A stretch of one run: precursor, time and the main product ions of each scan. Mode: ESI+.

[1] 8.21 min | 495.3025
productMz: [111.1198,132.9835,139.0873,184.0768,184.8932,184.9852,226.0441,227.0648,230.0485,253.9335,282.8176,284.2987,284.8127,289.1997,302.8291,323.8727,339.2911,341.3023,344.7655,358.9081,365.7652,451.3672,493.4079,495.3001]
ab: [4,3,4,3,6,2,3,2,3,3,4,3,5,3,3,4,4,3,4,3,4,3,3,100]

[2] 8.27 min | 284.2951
productMz: [80.9501,83.0220,99.1052,116.9742,123.1196,162.0947,170.0286,184.2019,198.0529,202.8267,224.0770,230.8824,238.8791,239.0687,240.8819,256.8899,260.9056,262.2967,262.8990,265.1777,277.9106,279.9030,284.2979]
ab: [6,4,7,4,5,4,3,5,3,3,4,4,4,5,3,3,4,4,4,3,4,9,100]

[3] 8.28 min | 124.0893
productMz: [83.0610,84.0430,115.9645,116.9752,124.0868]
ab: [2,2,1,5,100]

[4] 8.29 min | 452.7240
productMz: [80.9465,90.9783,121.0949,138.0957,138.1309,184.1344,184.8885,203.1242,226.9541,263.0731,268.2955,270.3125,272.3169,283.1476,286.9369,300.7971,300.8348,346.7817,369.2991,406.7891,408.4103,409.4286,436.4131,437.3214,437.4147,450.2324,450.3298]
ab: [6,7,5,6,42,38,6,6,6,7,11,23,5,4,5,4,6,5,5,6,18,8,100,4,11,6,15]

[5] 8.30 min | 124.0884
productMz: [83.0616,86.9533,102.9547,112.0122,116.9632,124.0870]
ab: [2,1,1,1,1,100]

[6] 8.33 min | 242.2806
productMz: [108.0788,161.9696,172.9381,235.9670,240.2487]
ab: [100,50,71,38,48]

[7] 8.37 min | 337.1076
productMz: [80.9479,114.0593,114.0869,125.0893,135.0097,135.1121,147.0466,184.8873,200.9420,209.1849,293.0973,310.9060,318.2028,321.3120,335.1179,335.1879,337.1042]
ab: [6,3,6,4,7,4,4,4,4,5,3,4,3,3,6,5,100]

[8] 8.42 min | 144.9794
productMz: [80.9412,102.0664,104.0465,121.9302,121.9657,123.9663,131.9616,144.9813]
ab: [3,4,11,5,100,18,13,18]

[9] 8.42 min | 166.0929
productMz: [84.0432,85.0373,124.0859,125.0810,125.1069,138.1016,148.0918]
ab: [8,7,100,16,8,7,8]

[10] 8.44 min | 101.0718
productMz: [83.0918,101.0706]
ab: [8,100]

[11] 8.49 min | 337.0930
productMz: [111.1201,112.1188,149.0702,152.0069,154.1304,156.1390,162.9071,169.0332,171.9908,190.1690,192.0691,200.9002,213.1078,222.1273,227.9969,237.2226,276.8646,308.9049,310.8526,321.2690]
ab: [44,35,33,31,36,24,32,100,43,25,33,22,32,36,31,32,35,40,33,25]

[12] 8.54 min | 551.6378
productMz: [81.0312,146.9140,175.1280,216.9163,227.9547,233.1732,241.1128,282.2871,285.1216,296.2501,298.3463,299.3488,302.8263,331.2205,352.8097,372.9716,378.9872,385.2177,407.0618,408.9481,418.7943,426.7766,427.0053,436.8171,458.2999,496.8193,550.1251,551.6328]
ab: [5,3,4,3,4,2,3,3,3,4,23,3,3,3,3,3,4,2,3,3,2,3,2,4,3,3,3,100]

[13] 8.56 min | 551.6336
productMz: [95.0827,117.0925,162.9032,175.1259,177.0435,193.0451,216.0339,222.0733,254.2968,261.9505,261.9936,284.8188,298.3507,314.2964,327.8716,382.7330,392.2160,446.7111,446.7520,453.9361,475.4691,510.3254,515.4803,532.5506,533.2139,543.9390,549.4318,551.6313]
ab: [3,5,9,5,6,3,3,3,4,5,3,4,25,4,4,4,3,4,4,4,4,5,3,4,3,4,5,100]

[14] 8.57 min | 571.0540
productMz: [83.0202,87.0472,117.0889,175.1303,175.9643,183.2154,186.1218,219.1738,233.0284,247.8235,284.8199,286.8082,321.8946,336.9227,342.7691,352.8056,363.7664,405.1820,421.0008,426.7586,483.2738,487.3015,517.3670,535.9008,567.9960,568.5705,569.4110,571.0561]
ab: [7,9,6,8,6,6,8,6,6,6,11,6,7,6,6,8,6,6,6,7,6,6,7,8,6,19,8,100]

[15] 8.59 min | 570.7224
productMz: [80.9484,101.0954,164.0089,175.1284,177.0778,186.1271,190.0534,197.9171,227.9530,267.8486,284.8230,306.2046,327.3758,331.2337,334.1859,351.2261,354.7925,378.7622,401.7343,402.7301,429.2945,445.1753,496.9693,517.6765,555.2386,567.8620,568.5684,570.7189]
ab: [4,2,2,3,3,3,3,2,2,3,4,4,2,2,2,3,3,2,2,3,4,2,3,2,3,3,14,100]

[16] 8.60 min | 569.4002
productMz: [90.0532,97.1015,117.0891,135.9715,184.8887,186.1222,190.0258,190.9047,213.1107,215.1362,238.0927,266.9278,270.2634,282.2771,283.2985,285.8256,291.2155,308.0663,310.2393,346.7895,350.2397,352.8095,516.3588,533.0566,566.5773,567.3770]
ab: [44,45,55,44,100,91,44,44,76,87,55,55,42,56,73,67,53,47,55,55,58,89,58,45,51,55]

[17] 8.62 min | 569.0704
productMz: [175.1324,177.1695,184.8903,186.1249,200.9519,215.1451,228.8392,233.0253,247.8308,255.2916,280.2976,282.2813,299.3073,302.2002,310.3156,324.8076,346.8031,445.3109,512.5314,545.1700,563.3672,566.5702]
ab: [36,24,34,24,29,45,20,20,37,25,20,100,25,36,55,30,22,21,33,20,38,65]

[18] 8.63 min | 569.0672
productMz: [77.0631,81.0271,117.0970,186.1201,215.1437,215.1690,223.0951,248.1632,273.1779,281.2955,282.2781,283.2834,309.3214,327.3423,371.2387,382.7658,400.7408,423.8254,505.3174,553.1755,553.3616,565.7799]
ab: [31,42,48,32,80,38,32,46,75,34,100,60,50,44,61,38,38,43,33,44,31,37]

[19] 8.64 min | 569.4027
productMz: [81.0286,117.0919,186.1245,215.1444,234.1641,244.1682,262.1911,270.7144,286.8663,291.2145,300.2939,311.2967,331.2017,352.2021,439.1776,509.2616,566.4862,566.5792,567.2817,567.5240,567.5707]
ab: [69,100,64,74,49,82,41,53,75,53,42,37,66,36,37,40,49,60,37,48,63]

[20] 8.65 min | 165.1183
productMz: [108.0596,120.0795,124.0880,125.0709,148.0845]
ab: [8,10,100,8,11]

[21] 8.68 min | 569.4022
productMz: [99.0790,126.0310,133.9949,157.0998,184.8935,186.1242,188.0956,190.9045,215.1447,233.1695,282.2834,283.2844,286.8621,312.3294,342.7862,383.9333,387.2274,531.1404,545.3707,565.1552,566.5659,567.4307]
ab: [35,36,42,40,32,50,41,48,100,43,70,62,43,45,33,41,44,32,36,36,34,36]

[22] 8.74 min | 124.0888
productMz: [83.0598,84.0447,84.0573,92.9496,96.0807,107.0608,115.9615,116.9384,124.0868]
ab: [2,1,1,1,1,1,1,1,100]

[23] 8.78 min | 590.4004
productMz: [81.0298,117.0922,175.1320,186.1248,190.9008,215.1441,233.1781,247.8305,264.2641,273.1843,425.7512,587.5491,588.4935,588.5524,588.6330,590.4023]
ab: [4,3,2,3,2,4,3,4,3,6,2,75,3,36,3,100]

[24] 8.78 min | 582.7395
productMz: [80.9469,81.0301,82.9459,84.0890,99.0816,117.0906,157.1045,175.1253,184.8875,186.1219,215.0475,233.1803,244.1661,244.9508,247.8240,249.8666,302.2043,315.1920,331.1986,369.7910,370.8985,409.3580,440.7276,448.8029,456.8438,463.8965,564.5667,574.2982]
ab: [44,32,24,24,44,100,31,18,60,57,17,52,66,18,27,20,18,18,24,16,16,22,17,22,16,19,29,16]

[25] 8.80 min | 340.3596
productMz: [97.0635,122.1058,177.1600,184.8853,243.8497,249.2247,270.2823,280.0340,281.6924,300.9678,321.0145,338.1017,338.3381,340.3572]
ab: [4,7,5,8,5,5,6,4,4,4,4,4,13,100]

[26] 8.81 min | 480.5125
productMz: [80.9480,85.0993,137.0531,154.0676,156.9472,170.9626,178.1497,189.1127,256.2549,257.0689,257.2763,285.3187,292.9986,312.8929,341.7750,344.8126,346.7034,350.8940,352.8131,353.1175,354.3643,384.3348,405.9503,411.1625,463.1133,464.4366,478.2407,478.3972]
ab: [40,37,46,44,35,35,37,62,46,40,73,81,100,52,37,40,83,52,48,44,44,37,71,50,37,40,54,46]

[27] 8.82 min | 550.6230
productMz: [140.0801,184.9001,239.9840,246.9977,258.1636,283.3268,298.3493,299.3015,299.3554,327.2699,339.1527,343.7776,369.7917,380.9747,383.0718,385.1810,405.0350,415.3176,478.6794,482.2251,509.1746,519.1304,547.3578,547.5500,548.3823,548.4610,548.6048,550.6293]
ab: [2,2,1,1,1,1,11,1,3,2,1,1,1,1,1,1,2,1,2,2,1,2,1,1,1,2,1,100]

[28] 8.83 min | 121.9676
productMz: [121.9372,121.9665,122.0717,122.0965]
ab: [34,96,23,100]

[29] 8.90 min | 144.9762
productMz: [104.0444,121.9658,131.9612]
ab: [3,100,14]

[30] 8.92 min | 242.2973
productMz: [176.1114,184.8880,187.0914,225.1112,233.9149]
ab: [51,100,53,34,39]

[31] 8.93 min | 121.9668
productMz: [80.9279,115.9760,119.0077,121.9656]
ab: [20,25,21,100]

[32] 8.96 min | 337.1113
productMz: [123.0273,168.0838,184.8796,187.0538,196.0601,229.1040,229.9717,232.0621,254.1361,277.2132,322.3171,335.1722]
ab: [61,100,90,97,74,61,68,55,68,58,87,71]

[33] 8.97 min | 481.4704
productMz: [80.9484,127.0172,147.1163,148.9279,184.8894,206.1635,208.0633,225.2379,226.2141,229.2341,237.2429,243.2358,256.2563,265.1332,281.2694,281.2897,300.3129,329.3000,350.9185,352.7980,393.9897,396.7800,415.1470,435.2820,439.0221,461.7549,463.1353,479.8825]
ab: [33,32,49,38,32,38,32,37,100,32,35,33,32,41,33,35,49,30,44,78,35,49,30,33,38,32,35,41]

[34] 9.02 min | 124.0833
productMz: [83.0595,124.0866]
ab: [2,100]

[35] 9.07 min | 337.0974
productMz: [82.9428,90.9776,122.9796,132.9894,163.1178,169.0336,193.1164,251.0506,252.8763,255.2455,267.7929,268.9380,270.0524,277.9709,335.2043]
ab: [68,65,71,100,88,97,74,71,59,50,56,85,76,76,62]

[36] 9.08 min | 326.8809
productMz: [90.9766,115.0557,134.0618,158.9353,158.9677,162.9037,176.9702,184.8879,190.8986,225.1843,230.8764,243.8777,245.8559,260.8941,261.8907,263.8907,269.1711,270.9864,279.9145,284.1067,284.8273,284.9114,285.0523,311.2907,325.1102]
ab: [100,10,5,9,35,7,5,6,6,6,6,5,6,4,14,5,4,7,8,6,9,6,8,4,5]

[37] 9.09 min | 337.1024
productMz: [86.0972,97.1031,169.0344,190.8893,203.0259,234.1364,243.2686,281.9791,302.8912,334.9274,335.2556,337.1042]
ab: [3,3,15,2,5,3,4,3,3,4,4,100]

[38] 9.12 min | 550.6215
productMz: [145.0829,160.0894,168.0228,213.0153,216.9171,226.9542,233.0404,254.1478,257.0037,282.2848,288.8569,290.0899,298.3448,342.7789,359.2018,380.7579,380.9793,381.2017,384.7457,418.1384,447.3802,536.5204,546.0582,548.2778,548.6170,548.9609,549.0718,550.6285]
ab: [1,1,2,1,4,1,1,1,2,2,1,1,8,2,1,1,2,2,2,1,1,3,2,2,2,1,1,100]

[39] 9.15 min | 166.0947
productMz: [83.0632,84.0646,124.0863,125.0724,125.0887,166.0975]
ab: [3,3,88,8,8,100]

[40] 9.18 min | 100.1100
productMz: [83.0845,97.0097,100.1107]
ab: [56,67,100]

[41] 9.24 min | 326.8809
productMz: [90.9766,104.9928,158.1598,158.9632,161.0212,172.9837,189.0167,191.0115,224.9802,234.9050,238.1297,245.8826,258.8853,261.8955,268.0586,279.2299,282.8957,288.1339,300.1941,302.9244,309.2140,325.0173,325.1672]
ab: [100,5,5,43,5,5,3,3,7,4,7,4,6,5,5,4,4,5,3,5,5,3,4]

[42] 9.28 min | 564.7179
productMz: [90.9777,158.9644,184.8883,226.9525,233.0270,253.9305,260.9364,282.2857,283.2869,284.8145,300.2840,309.3251,310.3112,310.9655,311.3035,326.8022,326.8715,326.8979,352.7936,429.3470,561.3300,561.3888,561.4799,562.3245,562.4427,562.4876,562.8869,564.7115]
ab: [37,70,37,94,16,16,15,31,21,42,23,28,87,17,14,14,31,17,16,19,30,16,42,41,38,47,17,100]

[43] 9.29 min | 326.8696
productMz: [90.9763,105.0054,108.9860,126.9647,148.0076,158.9228,158.9641,189.0044,190.0285,190.8980,191.8971,212.9953,228.8953,247.0636,259.8883,261.8997,262.8581,267.0899,280.9157,303.0207,310.3501,325.1580]
ab: [100,10,6,9,8,10,84,7,7,5,6,10,9,6,6,6,7,6,8,7,6,10]

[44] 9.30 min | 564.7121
productMz: [80.9452,90.9742,111.1183,157.1251,158.9632,177.1066,184.8902,226.9530,227.9525,238.0295,281.3050,282.2787,299.3107,300.9922,309.3284,310.2732,310.3087,311.3125,327.3352,328.3413,352.7973,546.8817,561.3281,561.3660,561.5253,562.4520,562.4893,564.7143]
ab: [15,18,12,17,48,13,39,71,22,18,29,62,16,16,17,14,24,17,21,12,35,13,47,29,16,20,15,100]

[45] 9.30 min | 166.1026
productMz: [120.0868,121.0836,124.0581,124.0869,125.0818,125.1082,126.0786,148.0902,148.1158,149.0694,151.0117]
ab: [6,3,4,100,30,5,4,7,4,4,5]

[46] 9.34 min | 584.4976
productMz: [82.9455,111.1003,158.9624,184.8888,188.9084,190.9101,200.1235,216.9257,248.8667,332.2206,352.7946,360.0287,370.7888,382.9455,388.8549,399.8549,399.9390,451.2632,494.9064,515.4448,537.5663,563.0162,579.6998,581.6635,582.2763,582.3231,582.3671,582.8713]
ab: [54,24,29,29,27,42,30,88,58,30,25,25,24,26,27,26,73,28,26,31,26,25,28,52,29,26,100,58]

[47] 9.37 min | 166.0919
productMz: [84.0448,84.0616,108.0536,120.0847,124.0873,125.0681,125.0888,126.0748,148.0927]
ab: [7,5,3,4,100,7,7,5,4]

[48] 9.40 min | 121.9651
productMz: [83.0599,90.5703,121.9674]
ab: [10,12,100]

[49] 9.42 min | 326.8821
productMz: [80.9477,90.9761,91.9816,111.0410,158.9631,160.9105,169.0355,190.0131,190.8985,227.0593,245.0313,258.9573,264.9802,278.9890,283.1544,291.1568,299.1092,302.9213,325.1609,325.1934]
ab: [3,100,6,3,81,3,5,3,14,8,3,3,4,5,4,3,3,3,10,6]

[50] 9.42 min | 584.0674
productMz: [80.9474,90.9763,157.1274,190.8908,195.9682,213.9827,216.9240,226.9491,248.8115,248.9516,263.9696,267.2645,281.1463,284.8155,319.1057,321.1361,326.3026,336.9019,344.3010,366.8879,443.6939,533.5344,535.9205,536.2593,545.3597,565.3926,579.6699,582.3553]
ab: [56,31,24,19,46,17,24,41,19,26,24,25,21,17,24,17,19,17,23,19,18,19,19,24,18,19,17,100]

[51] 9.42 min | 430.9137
productMz: [90.9753,97.0592,139.0628,158.9644,165.0894,169.0334,184.8851,208.8204,226.9011,226.9495,227.1145,233.0373,247.0685,258.8904,263.1304,270.9662,295.9031,320.8453,362.2357,362.9227,365.1285,368.9744,428.0559,428.3080,428.9857,429.1534,429.2827,429.3207]
ab: [10,7,5,16,5,7,8,5,7,100,6,7,7,5,6,5,10,4,4,5,5,4,4,7,4,6,27,17]

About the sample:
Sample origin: Homo sapiens
Mass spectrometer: impact
Method: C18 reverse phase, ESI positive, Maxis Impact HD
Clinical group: healthy
Time: day 24
Material: feces
Extract: ethanol-water (9:1)
Project: Malawi Legume Study
Keywords: Stool, metabolomics
